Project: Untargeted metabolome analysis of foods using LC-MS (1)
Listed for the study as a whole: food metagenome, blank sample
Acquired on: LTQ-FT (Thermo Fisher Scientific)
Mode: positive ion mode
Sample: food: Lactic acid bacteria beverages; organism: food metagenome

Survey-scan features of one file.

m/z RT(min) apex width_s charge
1175.370 10.86 2.9e5 31 1
342.861 10.86 2.0e5 28 -
646.757 10.86 1.9e5 23 -
1353.398 10.86 1.8e5 31 -
410.848 10.86 1.6e5 28 -
1337.422 10.86 1.6e5 28 1
882.674 10.86 1.1e5 23 -
662.732 10.94 2.4e5 23 -
730.720 10.94 2.0e5 23 -
578.770 10.94 2.0e5 28 -
814.682 10.94 1.9e5 23 -
426.822 10.94 1.9e5 28 -
494.810 10.94 1.6e5 28 -
1259.332 10.94 1.4e5 23 -
190.912 10.94 1.2e5 28 -
898.646 10.94 1.2e5 19 -
664.730 10.94 1.1e5 19 -
966.629 10.94 9.3e4 23 -
732.716 10.94 9.1e4 18 -
274.873 11.02 3.0e5 23 -
678.706 11.02 3.0e5 14 -
594.744 11.02 2.7e5 14 -
746.693 11.02 2.7e5 19 -
290.847 11.02 2.7e5 18 -
526.758 11.02 2.5e5 14 -
358.834 11.02 2.5e5 19 -
510.783 11.02 2.3e5 23 -
762.668 11.02 2.3e5 14 -
442.796 11.02 2.3e5 14 -
830.652 11.02 2.0e5 19 -
206.886 11.02 1.7e5 14 -
596.744 11.02 1.4e5 14 -
1029.290 11.16 2.1e6 16 1
867.237 11.16 1.8e6 16 1
1191.343 11.16 1.0e6 29 1
1013.319 11.16 5.3e5 13 1
705.184 11.24 3.1e6 14 1
742.260 11.24 4.5e5 10 -
684.255 11.24 3.2e5 10 -
1153.389 11.24 2.8e5 24 -
527.158 11.24 1.6e5 10 -
540.168 11.24 1.6e5 12 -
381.079 11.29 2.3e6 15 1
418.155 11.29 1.1e6 11 1
543.132 11.29 9.9e5 12 1
765.205 11.29 8.6e5 12 -
1047.300 11.29 7.0e5 8 -
351.176 11.29 5.6e5 15 -
448.166 11.29 4.3e5 11 -
720.233 11.29 4.1e5 8 -
991.336 11.29 3.5e5 18 1
365.105 11.29 3.5e5 15 -
927.259 11.29 3.5e5 12 -
378.116 11.29 2.7e5 11 -
522.203 11.29 2.1e5 11 -
216.063 11.29 1.4e5 11 -
723.195 11.34 3.5e6 14 1
558.179 11.34 1.3e6 11 1
945.270 11.34 1.1e6 11 1
885.248 11.34 1.1e6 11 1
1009.345 11.34 7.8e5 14 1
603.153 11.34 7.7e5 11 1
1107.322 11.34 5.1e5 11 -
360.150 11.34 4.6e5 27 1
864.320 11.34 2.1e5 14 1
709.226 11.34 1.5e5 8 -
475.177 11.34 1.3e5 11 -
388.182 11.34 9.0e4 18 -
847.293 11.37 3.9e6 18 1
783.216 11.37 3.5e6 14 1
441.100 11.37 1.8e6 16 1
829.282 11.37 1.1e6 38 1
702.266 11.37 7.3e5 24 1
515.137 11.37 1.7e5 12 -
638.214 11.37 1.2e5 11 -
476.161 11.42 9.5e5 18 1
818.279 11.42 1.1e5 12 1
667.228 11.47 4.3e6 35 1
685.238 11.50 2.9e7 25 1
546.203 11.50 8.5e5 20 1
432.171 11.50 6.0e5 17 1
462.182 11.54 1.2e6 17 1
258.110 11.59 5.5e6 15 1
490.176 11.59 3.8e6 15 1
456.182 11.64 4.7e5 13 -
652.228 11.64 1.5e5 19 -
343.123 11.70 4.7e6 30 1
505.176 11.75 7.2e5 53 1
279.047 11.75 6.2e5 16 1
765.203 11.75 1.8e5 25 -
523.184 11.82 1.1e5 16 -
261.037 11.82 9.6e4 21 -
1135.371 11.92 9.3e4 18 -
487.165 12.06 1.6e6 40 1
289.091 12.11 6.0e5 33 1
811.270 12.11 6.0e5 40 1
973.321 12.11 2.2e5 40 1
271.081 12.11 9.6e4 33 -
325.112 12.16 1.6e7 30 1
649.217 12.16 4.6e6 30 1
